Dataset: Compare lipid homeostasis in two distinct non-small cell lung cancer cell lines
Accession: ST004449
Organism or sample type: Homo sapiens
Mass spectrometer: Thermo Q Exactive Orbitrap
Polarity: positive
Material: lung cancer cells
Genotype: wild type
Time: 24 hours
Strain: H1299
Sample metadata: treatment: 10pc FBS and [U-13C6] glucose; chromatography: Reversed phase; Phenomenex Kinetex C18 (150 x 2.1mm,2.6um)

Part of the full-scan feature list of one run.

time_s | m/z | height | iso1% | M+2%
956 | 688.6220 | 3.2e5 | 52 | -
957 | 923.7910 | 4.3e5 | - | -
957 | 958.7928 | 2.4e5 | - | -
957 | 666.6401 | 8.5e5 | 48 | -
958 | 817.7174 | 8.8e5 | - | -
958 | 846.2944 | 8.6e5 | 77 | 52
958 | 801.7032 | 4.2e5 | 50 | -
958 | 673.6265 | 3.0e5 | - | -
958 | 955.8436 | 2.4e5 | - | -
958 | 646.5776 | 3.0e5 | 43 | -
959 | 669.6131 | 6.9e5 | 47 | -
959 | 878.6654 | 5.9e5 | 61 | 37
959 | 666.6030 | 5.2e5 | 42 | 43
959 | 800.6986 | 4.4e5 | - | -
959 | 681.6542 | 2.9e5 | - | -
959 | 683.6607 | 2.9e5 | 57 | 74
959 | 679.6472 | 2.4e5 | - | -
959 | 671.6198 | 9.2e5 | 34 | -
959 | 636.6295 | 6.6e5 | 50 | -
959 | 618.6189 | 5.5e5 | 47 | -
959 | 620.6256 | 2.4e5 | - | -
961 | 636.5835 | 3.9e5 | 47 | -
961 | 631.5670 | 2.8e5 | 41 | -
961 | 660.5940 | 4.1e5 | 48 | 86
961 | 634.5768 | 3.4e5 | 57 | -
961 | 672.5935 | 2.5e5 | 45 | -
961 | 951.7386 | 2.5e5 | 72 | 74
963 | 818.7239 | 9.5e5 | - | -
963 | 829.7170 | 6.4e5 | 51 | 30
963 | 949.7304 | 2.5e5 | - | -
963 | 1354.3734 | 4.0e5 | 66 | -
964 | 819.7279 | 5.0e5 | 29 | -
964 | 902.7328 | 3.8e5 | - | -
965 | 1350.3754 | 5.6e5 | 134 | -
965 | 769.6746 | 4.5e5 | - | -
965 | 894.6971 | 4.1e5 | 56 | -
967 | 652.6250 | 3.2e5 | - | -
967 | 929.7421 | 4.8e5 | 54 | 48
968 | 920.7122 | 7.1e5 | 73 | 80
968 | 925.7289 | 7.0e5 | - | -
968 | 923.7227 | 5.8e5 | - | -
968 | 756.6359 | 2.8e5 | 72 | -
968 | 926.7322 | 6.6e5 | - | -
969 | 924.7257 | 6.9e5 | - | -
969 | 927.7355 | 6.5e5 | 74 | -
971 | 720.6871 | 2.6e5 | 56 | -
972 | 854.7012 | 2.4e5 | 64 | -
972 | 896.7121 | 4.8e5 | 61 | 65
972 | 900.7256 | 3.9e5 | 91 | -
972 | 899.7220 | 3.4e5 | - | -
972 | 903.7357 | 3.3e5 | - | -
972 | 1213.8973 | 3.2e5 | - | -
974 | 846.7497 | 2.5e5 | - | -
974 | 840.7304 | 4.5e5 | 59 | -
975 | 862.7111 | 2.6e5 | 60 | 32
976 | 788.7490 | 3.0e5 | 20 | -
977 | 790.6947 | 1.1e6 | 48 | -
979 | 648.6293 | 2.1e6 | 43 | -
979 | 980.2794 | 1.2e6 | 89 | 77
979 | 784.7337 | 4.3e5 | - | -
979 | 621.6295 | 3.5e5 | 43 | -
979 | 869.7584 | 2.6e5 | 62 | -
981 | 926.8023 | 9.9e5 | 79 | 41
981 | 712.6819 | 4.0e5 | 57 | 13
981 | 908.8077 | 2.7e5 | - | -
981 | 828.6853 | 2.4e5 | 53 | -
981 | 804.6849 | 8.3e5 | 54 | 15
982 | 548.5403 | 2.9e5 | 47 | -
983 | 682.6715 | 2.4e5 | 49 | -
985 | 843.7454 | 2.7e5 | - | -
986 | 837.7236 | 3.0e5 | - | -
986 | 847.7580 | 2.4e5 | - | -
987 | 848.7374 | 5.6e5 | - | -
987 | 845.7515 | 2.7e5 | - | -
987 | 810.7552 | 7.8e5 | - | -
987 | 849.7414 | 5.2e5 | 54 | -
987 | 833.7105 | 3.2e5 | 67 | 97
987 | 839.7307 | 2.5e5 | - | -
988 | 921.9441 | 7.2e5 | - | -
988 | 920.9406 | 6.6e5 | - | -
988 | 830.7003 | 1.2e6 | 52 | 22
988 | 918.9340 | 7.7e5 | - | -
988 | 916.9272 | 6.9e5 | - | -
989 | 634.6409 | 2.0e6 | 46 | -
989 | 654.6583 | 1.8e6 | 48 | 77
989 | 636.6476 | 1.6e6 | 47 | -
989 | 662.6849 | 1.4e6 | 60 | 100
989 | 646.6812 | 1.2e6 | 57 | 83
989 | 638.6545 | 1.2e6 | 43 | 66
989 | 666.6982 | 1.2e6 | 59 | 74
989 | 644.6745 | 1.2e6 | 60 | -
989 | 660.6782 | 1.1e6 | 63 | -
989 | 642.6679 | 9.3e5 | 66 | -
989 | 658.6716 | 9.0e5 | 57 | -
989 | 672.6265 | 8.1e5 | 50 | 59
989 | 650.6943 | 7.3e5 | 51 | 63
989 | 913.9171 | 6.4e5 | 89 | -
989 | 670.7117 | 5.2e5 | 54 | 73
989 | 923.9507 | 4.7e5 | - | -
989 | 676.6399 | 3.4e5 | 49 | 87
